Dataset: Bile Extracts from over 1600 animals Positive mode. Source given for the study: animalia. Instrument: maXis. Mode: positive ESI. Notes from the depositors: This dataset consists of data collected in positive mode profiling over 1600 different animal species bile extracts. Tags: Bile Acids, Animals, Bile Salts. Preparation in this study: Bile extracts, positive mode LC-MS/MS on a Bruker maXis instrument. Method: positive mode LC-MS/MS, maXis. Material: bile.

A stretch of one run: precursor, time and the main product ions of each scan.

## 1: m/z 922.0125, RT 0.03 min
922.019 (100), 790.078 (2), 790.006 (3), 677.929 (3), 644.025 (4), 622.035 (3), 579.395 (3), 566.857 (3), 467.991 (3)

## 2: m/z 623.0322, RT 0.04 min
623.031 (90), 559.026 (5), 558.016 (32), 541.009 (12), 540.006 (100), 478.969 (6), 477.990 (42), 475.995 (25), 457.986 (7), 455.986 (22), 416.960 (4), 415.969 (17), 413.979 (13), 395.963 (5), 393.970 (26), 373.964 (5), 353.956 (5), 352.942 (4), 351.956 (9), 333.953 (4), 331.952 (13), 329.952 (4), 290.926 (5), 289.941 (8), 287.947 (5), 269.933 (5), 248.980 (4), 245.939 (4)

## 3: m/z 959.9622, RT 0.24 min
718.810 (7), 680.930 (7), 634.871 (6), 566.895 (11), 538.872 (7), 498.897 (24), 485.963 (7), 446.881 (10), 430.912 (23), 430.879 (11), 378.899 (22), 362.923 (32), 326.873 (9), 310.899 (7), 305.953 (6), 288.931 (7), 281.997 (10), 258.895 (13), 244.922 (14), 242.922 (32), 226.950 (100), 200.949 (13), 174.933 (20), 158.968 (10), 158.930 (8), 124.922 (7), 122.924 (10), 106.951 (8)

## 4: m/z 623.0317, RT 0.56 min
623.033 (99), 558.017 (31), 541.011 (12), 540.005 (100), 478.989 (5), 477.988 (39), 475.995 (25), 457.984 (6), 455.988 (17), 415.972 (15), 413.975 (12), 395.969 (4), 393.968 (22), 373.962 (4), 353.956 (5), 352.946 (4), 351.961 (8), 331.953 (10), 329.957 (5), 311.949 (4), 291.939 (5), 290.918 (3), 289.942 (6), 269.935 (5), 204.971 (4), 125.988 (4)

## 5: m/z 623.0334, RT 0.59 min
623.033 (100), 558.014 (31), 541.007 (10), 540.005 (97), 478.982 (5), 477.989 (40), 475.993 (20), 457.982 (5), 455.986 (17), 415.972 (15), 414.960 (4), 413.975 (16), 395.971 (4), 393.971 (22), 391.973 (5), 373.963 (5), 353.952 (4), 351.958 (10), 349.963 (4), 333.951 (4), 331.953 (11), 329.958 (4), 291.939 (5), 290.930 (5), 289.941 (7), 287.940 (4), 269.942 (5), 125.991 (5)

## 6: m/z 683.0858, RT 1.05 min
623.013 (11), 622.026 (100), 621.924 (10), 621.826 (4), 558.031 (5), 540.012 (12), 537.989 (3), 492.042 (4)

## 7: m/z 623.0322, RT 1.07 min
623.031 (86), 559.021 (4), 558.017 (38), 541.012 (14), 540.007 (100), 494.008 (4), 478.985 (5), 477.988 (38), 475.995 (24), 457.983 (6), 455.988 (24), 416.960 (4), 415.974 (18), 413.977 (17), 395.961 (4), 393.969 (25), 373.963 (5), 353.951 (4), 351.961 (9), 333.950 (5), 331.953 (11), 291.941 (5), 290.927 (4), 289.944 (7), 287.949 (5), 269.938 (5), 204.976 (4), 125.991 (5)

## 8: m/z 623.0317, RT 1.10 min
623.032 (85), 559.027 (5), 558.018 (37), 541.009 (12), 540.005 (100), 478.987 (5), 477.990 (42), 475.993 (23), 457.986 (7), 455.989 (21), 415.971 (12), 413.978 (14), 411.980 (4), 395.967 (4), 393.971 (25), 391.977 (4), 373.965 (4), 353.955 (6), 352.945 (3), 351.962 (9), 333.951 (4), 331.953 (12), 329.959 (5), 291.937 (4), 290.928 (6), 289.941 (7), 287.948 (6)

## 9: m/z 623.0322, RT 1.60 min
623.033 (95), 559.022 (5), 558.015 (35), 541.009 (12), 540.007 (100), 478.988 (7), 477.988 (41), 475.992 (23), 457.982 (4), 455.987 (21), 415.973 (17), 413.977 (14), 395.968 (6), 393.971 (26), 373.965 (5), 353.954 (6), 352.942 (4), 351.959 (11), 333.949 (4), 331.954 (16), 329.959 (4), 309.949 (3), 291.937 (4), 289.944 (6), 287.947 (6), 269.934 (4), 204.974 (4), 125.990 (4)

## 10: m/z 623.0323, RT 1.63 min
623.031 (90), 558.017 (30), 541.013 (12), 540.007 (100), 478.982 (4), 477.990 (39), 475.993 (22), 457.982 (5), 455.987 (22), 416.961 (3), 415.973 (13), 413.977 (16), 411.976 (4), 395.965 (4), 393.972 (22), 391.971 (4), 353.959 (5), 351.961 (9), 333.949 (5), 331.955 (12), 329.956 (4), 291.941 (5), 290.921 (4), 289.945 (8), 287.945 (5), 274.929 (4), 269.937 (4), 125.991 (4)

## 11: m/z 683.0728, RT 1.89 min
623.048 (9), 622.034 (100), 621.945 (16), 621.860 (8), 558.029 (6), 540.009 (10), 537.939 (5)

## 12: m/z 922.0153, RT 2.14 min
922.015 (100), 902.797 (2), 789.992 (3), 677.920 (2)

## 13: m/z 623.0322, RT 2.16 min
623.034 (98), 559.031 (4), 558.017 (33), 541.008 (13), 540.006 (100), 478.991 (4), 477.991 (39), 475.994 (24), 457.980 (5), 455.985 (23), 415.974 (11), 413.976 (14), 411.979 (3), 395.963 (4), 393.970 (18), 371.956 (3), 353.956 (6), 352.943 (6), 351.960 (11), 349.962 (4), 333.950 (4), 331.950 (14), 329.957 (5), 311.946 (4), 291.940 (3), 290.930 (4), 289.942 (7), 287.946 (4)

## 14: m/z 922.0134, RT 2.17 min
922.019 (100), 406.931 (2), 301.139 (4)

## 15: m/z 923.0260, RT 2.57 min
923.024 (19), 768.991 (3), 710.900 (2), 677.968 (4), 643.945 (3), 355.906 (2), 303.065 (7), 302.079 (11), 301.069 (100), 300.984 (3), 115.037 (2)

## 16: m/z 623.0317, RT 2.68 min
623.030 (83), 559.013 (4), 558.015 (35), 541.009 (11), 540.007 (100), 478.985 (6), 477.988 (38), 475.991 (23), 457.983 (8), 456.984 (3), 455.988 (20), 415.973 (14), 413.975 (17), 395.964 (4), 393.969 (23), 353.954 (6), 352.944 (4), 351.957 (10), 333.953 (4), 331.954 (14), 329.956 (3), 311.946 (4), 292.927 (3), 291.941 (4), 290.929 (5), 289.942 (8), 269.939 (5), 125.990 (5)

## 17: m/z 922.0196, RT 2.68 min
922.019 (100), 789.951 (2), 787.982 (3), 688.885 (3), 677.982 (2), 644.026 (3), 620.680 (2), 304.065 (2), 303.071 (8), 302.074 (19), 301.908 (4), 301.072 (98)

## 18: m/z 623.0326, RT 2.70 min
623.031 (91), 559.024 (4), 558.018 (34), 541.010 (13), 540.006 (100), 478.977 (5), 477.989 (38), 475.996 (26), 457.985 (7), 455.987 (20), 416.965 (4), 415.972 (16), 413.978 (13), 395.966 (5), 393.969 (23), 353.954 (5), 352.946 (4), 351.959 (10), 349.964 (5), 331.952 (11), 329.957 (4), 291.937 (4), 290.928 (6), 289.940 (7), 287.946 (5), 269.939 (5), 204.976 (4), 125.992 (4)

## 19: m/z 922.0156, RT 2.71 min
922.007 (100), 789.993 (7), 677.984 (3), 567.870 (3), 565.956 (3), 545.875 (3), 319.039 (3), 304.076 (3), 302.073 (5), 302.042 (4), 301.072 (42)

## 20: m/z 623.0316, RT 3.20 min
623.032 (96), 559.014 (4), 558.015 (32), 541.010 (12), 540.006 (100), 478.981 (6), 477.987 (35), 475.992 (24), 457.980 (5), 455.985 (20), 415.971 (13), 413.978 (15), 395.963 (5), 393.968 (22), 373.960 (6), 353.962 (4), 352.947 (5), 351.963 (7), 333.946 (4), 331.954 (12), 329.958 (4), 291.934 (4), 290.922 (4), 289.942 (9), 287.944 (5), 269.933 (4), 247.929 (4), 125.990 (6)

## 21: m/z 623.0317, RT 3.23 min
623.032 (100), 558.016 (36), 541.008 (11), 540.007 (99), 478.985 (6), 477.986 (40), 475.990 (22), 457.982 (6), 455.988 (20), 415.970 (11), 413.974 (12), 395.965 (5), 393.970 (24), 353.957 (4), 351.958 (7), 331.956 (10), 329.952 (4), 311.946 (4), 291.940 (5), 290.925 (4), 289.938 (7), 287.947 (5)

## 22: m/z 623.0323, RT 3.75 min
623.031 (97), 559.014 (5), 558.018 (32), 541.008 (11), 540.005 (100), 539.889 (4), 478.993 (6), 477.987 (38), 475.993 (25), 457.982 (6), 455.987 (21), 415.973 (12), 413.974 (13), 395.963 (4), 393.971 (20), 391.977 (5), 373.967 (4), 353.959 (5), 352.941 (4), 351.959 (9), 333.943 (5), 331.953 (10), 329.956 (4), 309.953 (4), 289.938 (4), 287.946 (6), 269.935 (6), 125.989 (4)

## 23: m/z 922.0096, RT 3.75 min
922.018 (100), 834.275 (3), 560.270 (6), 560.229 (4), 555.251 (4), 301.160 (3)

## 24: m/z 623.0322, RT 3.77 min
623.032 (89), 558.019 (35), 541.005 (10), 540.007 (100), 478.977 (4), 477.989 (37), 475.994 (23), 457.984 (7), 455.983 (22), 415.971 (16), 413.979 (17), 393.973 (24), 373.967 (5), 353.959 (6), 351.964 (10), 333.949 (4), 331.950 (14), 329.960 (4), 309.948 (4), 291.938 (5), 290.927 (6), 289.943 (7), 287.945 (5), 274.933 (5), 269.938 (4), 245.935 (4), 204.972 (4), 125.992 (5)

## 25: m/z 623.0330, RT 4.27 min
623.033 (100), 559.015 (4), 558.016 (30), 541.008 (11), 540.007 (96), 478.989 (5), 477.989 (38), 475.996 (22), 457.986 (6), 455.989 (19), 415.974 (13), 413.977 (12), 395.967 (5), 393.972 (20), 373.964 (4), 353.955 (5), 351.959 (8), 333.948 (5), 331.953 (13), 291.938 (4), 289.942 (6), 287.950 (5), 269.939 (4), 125.990 (4)

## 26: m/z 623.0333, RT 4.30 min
623.033 (91), 559.018 (4), 558.018 (33), 541.009 (11), 540.007 (100), 478.989 (4), 477.990 (36), 475.993 (24), 457.982 (7), 455.986 (21), 415.973 (14), 413.975 (13), 395.965 (5), 393.971 (21), 373.967 (4), 354.941 (3), 353.951 (4), 351.958 (8), 331.953 (13), 329.956 (4), 311.943 (5), 291.940 (4), 290.926 (4), 289.944 (9), 287.946 (5), 274.931 (3), 269.937 (4), 247.930 (3)

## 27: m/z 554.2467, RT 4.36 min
554.244 (100), 552.204 (1), 539.224 (1), 538.223 (2), 537.239 (7), 537.091 (1), 536.234 (20), 536.110 (2), 534.223 (2), 521.548 (1), 521.248 (1), 520.239 (1), 519.225 (2), 518.213 (6), 518.122 (1), 515.144 (1), 500.202 (1), 500.119 (1), 484.207 (1), 462.270 (1), 414.279 (1), 337.246 (2), 218.011 (2), 215.088 (1), 199.991 (4), 183.968 (1), 181.983 (1), 147.998 (2)

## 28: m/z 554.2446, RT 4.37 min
554.242 (100), 552.222 (4), 542.233 (4), 540.231 (3), 538.239 (5), 537.234 (3), 536.240 (25), 536.103 (3), 534.188 (4), 519.207 (3), 518.210 (12), 517.178 (3), 508.234 (2), 502.252 (3), 484.263 (2), 480.213 (3), 462.265 (3), 416.327 (3), 415.328 (5), 399.308 (2), 355.242 (3), 241.154 (3), 218.003 (3), 199.984 (5), 181.979 (3), 170.109 (3), 147.118 (3), 126.009 (3)

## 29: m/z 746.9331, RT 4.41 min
644.031 (4), 572.295 (3), 554.230 (3), 543.266 (3), 536.239 (4), 520.259 (4), 499.285 (7), 498.294 (22), 483.287 (4), 482.276 (10), 481.277 (26), 481.220 (5), 480.273 (100), 480.171 (9), 480.127 (5), 464.269 (5), 463.265 (6), 462.278 (9), 462.253 (9), 421.230 (4), 369.205 (3), 356.277 (4), 355.260 (10), 355.225 (3), 337.239 (12), 319.246 (3), 199.146 (3), 126.019 (11)

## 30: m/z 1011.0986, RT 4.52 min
1002.595 (1), 1001.591 (3), 1000.610 (4), 999.602 (8), 981.588 (2), 525.288 (1), 524.285 (10), 523.289 (31), 523.165 (1), 522.285 (100), 516.297 (2), 506.269 (1), 505.281 (3), 504.276 (10), 502.302 (2), 501.306 (4), 500.302 (17), 486.261 (2), 484.293 (4), 483.296 (14), 482.293 (41), 480.278 (1), 467.287 (1), 466.284 (9), 465.286 (26), 464.281 (98), 462.262 (2), 339.271 (1)

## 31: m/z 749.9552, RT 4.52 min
500.297 (2), 483.295 (4), 482.291 (12), 467.284 (2), 466.281 (8), 465.286 (28), 464.281 (100), 339.267 (4), 208.064 (2), 201.162 (2), 126.020 (1)

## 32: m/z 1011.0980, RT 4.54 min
1001.609 (3), 1000.606 (4), 999.605 (8), 981.596 (2), 525.293 (2), 524.288 (9), 523.289 (29), 523.186 (2), 522.285 (100), 505.271 (3), 504.274 (9), 502.303 (2), 501.305 (4), 500.303 (13), 498.288 (1), 487.265 (1), 486.264 (3), 485.299 (1), 484.290 (4), 483.297 (14), 482.292 (40), 467.292 (2), 466.283 (8), 465.286 (28), 464.281 (93), 464.172 (3), 339.269 (1)

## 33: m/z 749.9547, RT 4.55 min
500.305 (2), 484.296 (1), 483.295 (3), 482.292 (13), 467.281 (1), 466.280 (9), 465.284 (29), 464.281 (100), 339.268 (3), 321.257 (1), 215.176 (2), 208.063 (2), 201.164 (2), 126.021 (1)

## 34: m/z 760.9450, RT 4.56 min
525.295 (2), 524.283 (6), 523.290 (18), 522.285 (64), 522.145 (2), 506.280 (3), 505.278 (10), 504.275 (25), 500.291 (2), 488.276 (2), 487.268 (10), 486.266 (31), 486.168 (1), 484.276 (1), 483.294 (3), 482.294 (15), 467.292 (2), 466.283 (11), 465.285 (29), 464.281 (100), 339.273 (3), 288.124 (1), 215.177 (1), 208.067 (2), 201.165 (3), 175.147 (1), 148.003 (5), 126.020 (2)

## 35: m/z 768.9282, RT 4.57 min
544.244 (2), 523.283 (4), 522.286 (18), 520.237 (2), 505.277 (2), 504.277 (5), 503.229 (4), 502.225 (8), 500.306 (2), 486.267 (7), 483.301 (2), 482.293 (10), 466.283 (11), 465.285 (35), 464.281 (100), 464.148 (2), 464.112 (2), 382.211 (2), 339.269 (5), 321.247 (2), 288.124 (2), 215.177 (2), 208.069 (3), 201.162 (2), 175.147 (2), 149.132 (2), 148.001 (1), 126.018 (2)

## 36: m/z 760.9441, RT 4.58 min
525.287 (1), 524.291 (6), 523.289 (16), 523.167 (1), 522.285 (57), 506.271 (4), 505.275 (8), 504.275 (29), 500.306 (3), 488.262 (2), 487.269 (9), 486.266 (24), 486.179 (2), 484.296 (1), 483.295 (5), 482.291 (13), 467.289 (3), 466.286 (8), 465.283 (27), 464.282 (100), 339.266 (4), 288.126 (2), 215.178 (1), 208.062 (2), 201.164 (2), 148.005 (4)

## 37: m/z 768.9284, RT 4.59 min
544.266 (2), 524.283 (2), 523.283 (3), 522.283 (19), 505.282 (2), 504.269 (5), 503.242 (2), 503.213 (2), 502.230 (8), 487.264 (2), 486.262 (5), 486.205 (2), 482.294 (7), 467.281 (2), 466.288 (8), 465.285 (28), 464.281 (100), 342.178 (1), 340.270 (2), 339.267 (7), 302.137 (2), 215.179 (2), 208.060 (3), 202.169 (2), 201.167 (2), 189.163 (2), 161.131 (1), 126.021 (2)

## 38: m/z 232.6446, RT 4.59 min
215.182 (8), 213.160 (5), 211.152 (4), 201.166 (10), 199.147 (5), 187.145 (12), 183.118 (6), 173.128 (10), 171.115 (6), 161.132 (20), 161.102 (6), 159.116 (17), 157.094 (5), 147.116 (24), 145.101 (15), 143.088 (6), 135.114 (6), 133.100 (17), 131.088 (7), 128.017 (6), 126.020 (100), 121.102 (4), 119.085 (9), 109.095 (5), 108.012 (22), 107.084 (5), 105.067 (13), 95.082 (6)

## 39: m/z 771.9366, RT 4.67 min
544.274 (3), 524.286 (4), 523.291 (16), 522.288 (51), 520.244 (2), 506.269 (2), 505.284 (5), 504.275 (17), 503.233 (3), 502.227 (9), 487.268 (6), 486.262 (16), 486.175 (2), 483.291 (2), 482.288 (7), 467.286 (2), 466.286 (9), 465.285 (30), 464.282 (100), 340.269 (2), 339.268 (8), 288.127 (3), 208.064 (4), 202.172 (2), 201.163 (4), 189.165 (2), 147.117 (2), 126.019 (2)

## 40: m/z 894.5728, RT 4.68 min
484.311 (3), 484.240 (3), 483.330 (3), 482.273 (11), 467.280 (3), 466.278 (7), 465.279 (26), 465.205 (4), 464.281 (100), 464.193 (3), 378.276 (3), 377.256 (4), 359.246 (7), 344.235 (3), 342.257 (11), 342.160 (4), 341.246 (45), 341.179 (6), 339.240 (5), 321.256 (4), 302.124 (4), 259.157 (3), 215.188 (4), 201.166 (4), 126.024 (3)

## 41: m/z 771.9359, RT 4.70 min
544.275 (8), 544.201 (2), 525.284 (2), 524.288 (4), 523.290 (25), 522.288 (63), 520.250 (2), 506.272 (3), 505.280 (10), 504.280 (26), 503.233 (3), 502.234 (12), 488.261 (3), 487.271 (7), 486.263 (19), 483.298 (2), 482.294 (8), 466.275 (12), 465.287 (34), 464.282 (100), 464.141 (4), 340.274 (2), 339.267 (6), 302.134 (2), 215.179 (4), 201.160 (3), 175.150 (2), 126.023 (2)

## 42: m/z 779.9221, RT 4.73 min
546.282 (5), 545.276 (9), 544.272 (29), 524.266 (4), 523.282 (13), 523.226 (5), 522.282 (38), 518.191 (5), 505.289 (8), 504.270 (44), 500.201 (5), 487.268 (9), 486.263 (31), 483.298 (5), 482.289 (11), 467.288 (5), 466.274 (18), 465.286 (34), 465.204 (8), 464.283 (100), 340.234 (5), 339.265 (6), 314.137 (5), 288.125 (5), 215.175 (7), 208.063 (5), 201.162 (8), 147.997 (4)

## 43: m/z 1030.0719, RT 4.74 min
1022.587 (7), 1021.590 (7), 1019.539 (4), 983.524 (6), 965.513 (6), 546.282 (4), 545.266 (6), 544.270 (29), 525.273 (5), 524.290 (8), 523.282 (25), 522.280 (75), 522.199 (10), 505.266 (6), 504.270 (12), 500.300 (16), 486.270 (5), 486.233 (6), 484.292 (5), 483.306 (6), 483.257 (9), 482.290 (34), 466.273 (9), 465.279 (35), 464.281 (100), 464.188 (6), 462.274 (4), 339.238 (3)

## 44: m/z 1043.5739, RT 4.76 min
1043.566 (6), 1024.583 (2), 1022.527 (2), 1021.577 (2), 968.476 (2), 967.534 (5), 546.256 (8), 545.266 (30), 544.266 (100), 544.109 (4), 539.258 (2), 524.276 (7), 523.281 (10), 522.280 (32), 506.271 (2), 505.275 (3), 505.235 (2), 504.273 (14), 504.224 (5), 503.226 (3), 487.274 (4), 486.261 (15), 483.284 (4), 482.290 (4), 466.279 (3), 465.285 (7), 464.283 (14), 464.207 (2)

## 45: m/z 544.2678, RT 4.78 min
544.265 (100), 542.241 (5), 541.290 (1), 527.270 (3), 527.240 (2), 526.261 (4), 526.191 (3), 519.111 (1), 509.737 (2), 473.692 (1), 297.239 (2), 101.056 (2)

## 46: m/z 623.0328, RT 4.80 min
623.032 (100), 559.023 (4), 558.014 (36), 541.009 (11), 540.005 (96), 478.986 (5), 477.987 (38), 475.993 (27), 457.990 (8), 455.986 (21), 415.970 (19), 413.977 (13), 411.974 (4), 395.971 (5), 393.969 (24), 373.968 (5), 351.960 (9), 331.951 (14), 329.959 (4), 311.949 (4), 291.929 (4), 289.944 (8), 287.951 (5), 274.935 (4), 269.938 (6), 247.934 (4), 204.979 (4), 125.993 (4)

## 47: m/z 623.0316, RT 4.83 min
623.034 (86), 559.023 (4), 558.016 (37), 541.009 (11), 540.006 (100), 478.990 (5), 477.987 (37), 475.992 (26), 457.984 (7), 455.987 (21), 415.976 (17), 413.970 (14), 395.965 (7), 393.971 (24), 373.970 (3), 353.953 (5), 352.946 (4), 351.961 (9), 331.955 (13), 329.959 (4), 311.947 (3), 290.928 (4), 289.943 (8), 287.946 (4), 274.932 (3), 269.935 (4), 245.939 (4), 125.990 (6)

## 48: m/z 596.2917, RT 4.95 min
596.292 (100), 594.276 (16), 594.079 (3), 580.304 (4), 579.288 (4), 578.285 (22), 577.280 (3), 576.272 (6), 576.198 (2), 573.312 (2), 573.250 (2), 560.261 (4), 560.224 (3), 560.188 (3), 558.216 (3), 555.222 (2), 542.257 (2), 538.223 (5), 536.201 (2), 534.206 (3), 527.314 (2), 526.292 (3), 461.256 (3), 457.323 (2), 432.241 (2), 364.297 (2), 175.145 (3), 147.998 (2)

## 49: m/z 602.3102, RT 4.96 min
602.306 (100), 600.294 (37), 599.305 (3), 596.292 (5), 594.160 (2), 578.263 (4), 564.279 (3), 547.266 (2), 544.275 (6), 536.235 (4), 518.182 (2), 457.325 (2), 365.330 (2), 253.196 (2), 194.922 (2), 142.948 (2), 109.100 (3)

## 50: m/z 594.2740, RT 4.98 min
594.279 (100), 578.284 (4), 577.277 (8), 577.231 (2), 576.329 (1), 576.264 (17), 576.155 (2), 575.908 (1), 572.257 (1), 566.236 (1), 561.290 (1), 560.254 (1), 559.258 (2), 558.263 (8), 519.228 (1), 514.143 (1), 504.152 (1), 462.275 (1), 363.293 (1), 360.251 (1), 339.253 (1), 321.254 (1), 274.012 (1), 256.020 (2), 237.047 (1), 217.995 (1), 199.993 (3), 111.112 (1)

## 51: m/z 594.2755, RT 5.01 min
594.276 (100), 592.241 (12), 578.296 (3), 578.258 (3), 577.266 (9), 577.214 (3), 576.261 (18), 574.242 (4), 573.284 (3), 569.259 (4), 560.292 (5), 560.226 (3), 559.308 (5), 559.270 (8), 559.212 (3), 558.244 (8), 558.188 (3), 542.281 (4), 540.297 (5), 381.315 (4), 375.232 (3), 271.002 (3), 243.971 (3), 236.062 (4), 199.987 (6), 162.020 (5), 148.000 (7), 133.097 (3)
